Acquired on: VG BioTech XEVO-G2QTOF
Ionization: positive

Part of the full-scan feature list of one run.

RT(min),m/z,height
8.70,295.226,1.3e2
8.70,142.121,1.2e2
8.71,335.197,2.1e2
8.71,431.227,1.2e2
8.71,115.962,1.3e2
8.72,94.044,2.0e2
8.72,329.250,1.2e2
8.72,188.955,2.0e2
8.72,195.992,1.4e2
8.73,227.200,2.4e2
8.73,190.955,1.7e2
8.73,165.981,1.3e2
8.73,158.961,3.2e2
8.73,437.261,1.4e2
8.73,342.302,1.4e2
8.73,213.186,1.3e2
8.73,335.194,1.3e2
8.74,253.216,1.4e2
8.74,131.533,2.7e2
8.74,148.062,1.5e2
8.74,106.086,1.2e2
8.75,297.240,2.3e2
8.75,195.996,1.9e2
8.75,251.198,1.3e2
8.75,113.017,2.8e2
8.75,455.283,1.7e2
8.75,227.196,1.1e2
8.75,186.979,3.2e2
8.75,178.994,1.4e2
8.75,181.157,1.2e2
8.76,190.956,1.6e2
8.76,279.230,3.0e2
8.76,437.267,1.9e2
8.76,110.022,1.4e2
8.77,130.049,2.3e2
8.77,355.105,1.2e2
8.78,188.955,2.6e2
8.78,223.987,3.0e2
8.78,130.009,1.8e2
8.78,142.121,1.2e2
8.79,140.994,2.0e2
8.79,281.249,1.7e2
8.79,284.913,1.3e2
8.79,148.057,1.3e2
8.80,188.960,1.7e2
8.80,156.988,1.6e2
8.80,111.524,2.8e2
8.80,110.021,2.4e2
8.80,158.964,1.9e2
8.80,169.976,1.4e2
8.80,176.093,1.3e2
8.83,223.992,1.7e2
8.83,102.032,1.6e2
8.83,109.521,1.2e2
8.84,279.227,3.8e2
8.84,94.044,1.5e2
8.84,186.956,1.2e2
8.84,158.000,2.4e2
8.84,275.204,2.2e2
8.84,163.035,2.0e2
8.85,297.249,2.2e2
8.85,158.986,1.9e2
8.85,156.992,1.8e2
8.85,224.165,1.4e2
8.85,149.930,1.3e2
8.85,279.238,2.9e2
8.87,110.016,1.2e2
8.87,195.992,1.6e2
8.87,281.248,2.3e2
8.87,143.963,1.3e2
8.87,153.124,1.2e2
8.88,186.982,3.1e2
8.88,130.049,2.1e2
8.89,279.232,3.2e2
8.89,148.060,1.6e2
8.89,182.958,1.5e2
8.89,156.991,1.6e2
8.90,112.519,3.5e2
8.90,223.988,1.6e2
8.90,130.965,1.2e2
8.90,449.109,1.2e2
8.90,297.241,2.7e2
8.90,195.997,1.5e2
8.90,142.122,1.1e2
8.91,186.976,2.7e2
8.92,158.002,2.1e2
8.92,227.202,1.7e2
8.92,147.928,1.7e2
8.92,213.188,1.3e2
8.92,141.984,2.1e2
8.92,115.961,1.3e2
8.92,255.230,1.2e2
8.92,111.526,1.8e2
8.93,182.961,1.5e2
8.93,94.044,1.4e2
8.93,156.993,1.3e2
8.94,186.981,3.2e2
8.94,149.930,2.4e2
8.94,153.127,2.1e2
8.95,147.932,2.2e2
8.95,295.229,1.5e2
8.96,131.534,2.1e2
8.96,163.042,1.7e2
8.96,91.505,2.8e2
8.96,223.987,2.4e2
8.96,188.954,1.7e2
8.96,148.062,1.7e2
8.97,158.967,1.5e2
8.97,190.962,1.5e2
9.00,113.017,3.3e2
9.00,110.020,2.6e2
9.00,109.521,1.8e2
9.00,99.512,1.4e2
9.00,255.227,1.3e2
9.01,142.124,1.7e2
9.01,139.990,3.8e2
9.01,147.928,1.6e2
9.02,195.992,1.9e2
9.02,91.501,1.2e2
9.03,190.958,2.5e2
9.03,224.162,1.5e2
9.03,165.980,1.2e2
9.03,141.982,2.0e2
9.03,186.956,1.2e2
9.04,435.251,1.3e2
9.04,160.095,1.3e2
9.04,281.247,2.4e2
9.04,158.956,2.3e2
9.04,188.963,1.5e2
9.04,101.071,1.2e2
9.04,251.202,1.2e2
9.05,112.517,2.6e2
9.05,149.928,1.4e2
9.05,182.965,1.3e2
9.05,284.915,1.2e2
9.05,281.251,2.0e2
9.05,141.986,1.6e2
9.05,85.073,1.2e2
9.06,165.984,2.5e2
9.06,140.996,2.2e2
9.06,255.229,1.5e2
9.06,153.127,1.5e2
9.06,195.990,1.1e2
9.07,297.241,3.5e2
9.07,241.221,1.4e2
9.07,186.975,1.2e2
9.07,190.962,1.1e2
9.07,279.231,3.6e2
9.07,195.996,1.5e2
9.07,130.006,1.2e2
9.07,385.339,1.2e2
9.08,353.209,1.6e2
9.08,110.021,2.2e2
9.09,188.957,2.9e2
9.09,149.927,1.4e2
9.10,186.954,1.2e2
9.11,337.270,2.3e2
9.11,224.162,1.6e2
9.11,285.332,1.4e2
9.12,184.980,2.7e2
9.12,147.928,2.0e2
9.13,335.198,1.4e2
9.14,94.045,1.9e2
9.14,452.241,1.6e2
9.14,213.184,1.5e2
9.14,227.201,1.4e2
9.14,171.148,1.4e2
9.14,255.225,1.4e2
9.17,131.532,2.5e2
9.17,99.512,1.6e2
9.18,200.201,2.1e2
9.18,186.983,3.2e2
9.18,147.932,1.7e2
9.18,241.217,1.4e2
9.18,156.995,1.3e2
9.18,223.984,1.2e2
9.19,353.266,3.2e2
9.19,113.019,1.2e2
9.20,182.961,2.0e2
9.20,353.273,1.6e2
9.20,522.339,1.1e2
9.20,281.245,1.4e2
9.21,165.980,1.2e2
9.21,354.099,1.2e2
9.21,256.919,1.2e2
9.22,158.961,3.2e2
9.22,190.957,2.2e2
9.22,335.202,1.8e2
9.22,153.125,1.2e2
9.22,110.020,2.8e2
9.22,148.061,1.8e2
9.22,297.247,1.8e2
9.22,169.976,1.4e2
9.23,112.518,3.0e2
9.23,158.001,1.6e2
9.23,151.035,1.6e2
9.23,171.148,1.6e2
9.23,147.076,1.1e2
9.24,91.503,3.4e2
9.24,131.533,2.3e2
9.24,153.130,1.9e2
9.24,142.124,1.2e2
9.25,186.979,2.9e2
9.25,255.233,1.5e2
9.25,355.105,1.3e2
9.26,163.038,3.0e2
9.27,141.985,1.8e2
9.27,297.246,1.9e2
9.28,147.928,1.5e2
9.29,130.051,2.0e2
9.29,195.995,1.4e2
9.29,160.984,1.2e2
9.29,112.519,3.0e2
9.29,279.230,2.9e2
9.30,90.510,3.3e2
9.30,479.285,3.2e2
9.33,147.932,1.7e2
9.33,101.070,1.4e2
9.33,452.240,2.2e2
9.33,140.995,2.2e2
9.33,449.103,1.3e2
9.33,158.003,1.2e2
9.34,158.957,1.3e2
9.34,163.040,2.8e2
9.34,110.020,1.6e2
9.35,326.384,2.2e2
9.35,479.289,2.2e2
9.36,130.009,1.2e2
9.36,449.112,2.8e2
9.36,158.964,1.6e2
9.36,327.383,1.3e2
9.37,149.931,1.3e2
9.38,163.044,2.4e2
9.38,277.210,1.5e2
9.38,94.045,1.8e2
9.38,101.068,1.5e2
9.38,227.202,1.2e2
9.38,381.079,1.2e2
9.39,326.377,2.0e2
9.39,131.533,2.1e2
9.39,353.266,2.7e2
9.39,141.984,1.7e2
9.39,213.185,1.2e2
9.40,171.145,1.6e2
9.40,104.107,1.2e2
9.40,521.339,2.7e2
9.40,143.959,1.2e2
9.41,115.962,1.2e2
9.41,112.520,3.8e2
9.41,188.956,2.4e2
9.41,255.235,2.0e2
9.41,165.982,1.3e2
9.41,163.038,2.2e2
9.41,141.981,1.8e2
9.41,151.036,1.3e2
9.41,297.244,1.3e2
9.42,158.963,2.6e2
9.42,156.992,1.6e2
9.43,91.504,2.5e2
9.43,188.961,1.9e2
9.43,182.961,1.3e2
9.43,148.061,2.1e2
9.43,284.335,1.7e2
9.43,158.987,1.2e2
9.44,281.247,2.3e2
9.44,171.148,2.0e2
9.44,174.957,1.2e2
9.44,355.106,1.2e2
9.45,255.232,2.4e2
9.45,353.270,1.7e2
9.45,176.090,1.2e2
9.45,142.122,1.3e2
9.45,297.240,1.2e2
9.45,190.957,2.7e2
9.46,85.075,1.6e2
9.46,91.504,2.8e2
9.46,224.163,1.6e2
9.46,449.110,1.6e2
9.46,99.515,1.3e2
9.46,195.989,1.2e2
9.49,106.085,2.0e2
9.49,110.020,2.0e2
9.49,151.034,1.6e2
9.49,256.914,1.4e2
9.49,165.982,1.3e2
9.49,281.248,2.0e2
9.49,342.297,1.4e2
9.50,91.501,2.4e2
9.50,102.034,1.2e2
9.50,149.927,1.1e2
9.50,112.518,4.2e2
9.50,297.246,1.7e2
9.50,158.959,2.9e2
9.50,223.989,2.6e2
9.50,148.059,2.2e2
9.50,149.933,1.4e2
9.51,279.234,3.4e2
9.51,153.129,2.0e2
9.51,147.931,1.8e2
9.51,142.123,1.8e2
9.51,91.507,1.5e2
9.51,284.913,1.2e2
9.51,112.521,2.0e2
9.51,355.095,1.2e2
9.51,185.988,1.2e2
9.52,176.091,1.8e2
9.52,335.200,1.3e2
9.52,130.050,1.8e2
9.53,163.041,2.6e2
9.53,186.981,3.9e2
9.53,99.513,2.4e2
9.53,195.994,1.3e2
9.53,163.037,2.4e2
9.54,255.234,2.9e2
9.54,280.232,1.8e2
9.54,142.122,1.8e2
9.54,140.995,2.2e2
9.54,281.242,2.0e2
9.54,109.523,1.2e2
9.54,182.958,1.1e2
9.55,256.914,1.4e2
9.55,148.063,1.3e2
9.55,132.531,1.3e2
9.55,149.929,1.4e2
9.55,224.166,1.4e2
9.56,141.984,2.2e2
9.56,94.044,1.5e2
9.56,190.961,1.4e2
9.56,140.997,1.3e2
9.56,381.076,1.5e2
9.57,186.981,4.2e2
9.57,188.953,1.5e2
9.57,171.147,1.5e2
9.57,297.247,2.1e2
9.57,130.050,1.8e2
9.57,449.114,1.4e2
9.57,109.520,1.2e2
9.57,158.001,1.2e2
9.58,131.531,1.5e2
9.59,195.993,1.8e2
9.59,140.994,1.9e2
9.60,227.200,2.0e2
9.60,147.928,1.2e2
9.60,255.232,2.9e2
9.60,188.959,2.2e2
9.60,190.955,1.7e2
9.60,106.085,1.5e2
9.61,110.020,2.6e2
9.61,156.992,2.3e2
9.61,160.096,1.1e2
9.61,113.018,3.9e2
9.61,156.989,1.6e2
9.61,149.933,1.5e2
9.61,91.501,1.4e2
9.62,190.961,1.6e2
9.62,355.418,1.2e2
9.62,496.345,2.2e2
9.62,283.257,1.4e2
9.63,99.511,1.5e2
9.63,188.957,2.1e2
9.63,153.132,1.7e2
9.63,142.990,1.2e2
9.63,281.246,2.3e2
9.64,449.112,1.3e2
9.66,91.504,2.8e2
9.66,85.076,2.2e2
9.66,160.981,1.2e2
9.67,130.048,1.9e2
9.67,153.127,1.4e2
9.67,190.956,2.3e2
9.67,142.119,1.6e2
9.67,148.056,1.6e2
9.67,335.192,1.4e2
9.68,255.234,3.5e2
9.68,279.241,1.1e2
9.68,186.982,3.7e2
9.69,354.410,3.7e2
9.69,281.247,2.1e2
9.69,158.958,2.1e2
9.69,256.916,1.2e2
9.69,102.032,1.1e2
9.69,148.059,2.5e2
9.70,131.534,2.4e2
9.70,149.931,1.7e2
9.70,227.198,1.4e2
9.70,165.982,1.2e2
9.71,195.993,2.0e2
9.71,160.982,1.6e2
9.71,283.259,1.7e2
9.72,284.913,2.4e2
9.72,101.072,1.9e2
9.72,141.986,1.9e2
9.72,335.198,1.9e2
9.72,449.118,1.3e2
9.73,163.041,1.5e2
9.73,106.088,1.1e2
9.73,283.267,1.5e2
9.73,94.043,1.3e2
9.73,148.063,1.7e2
9.73,158.002,1.2e2
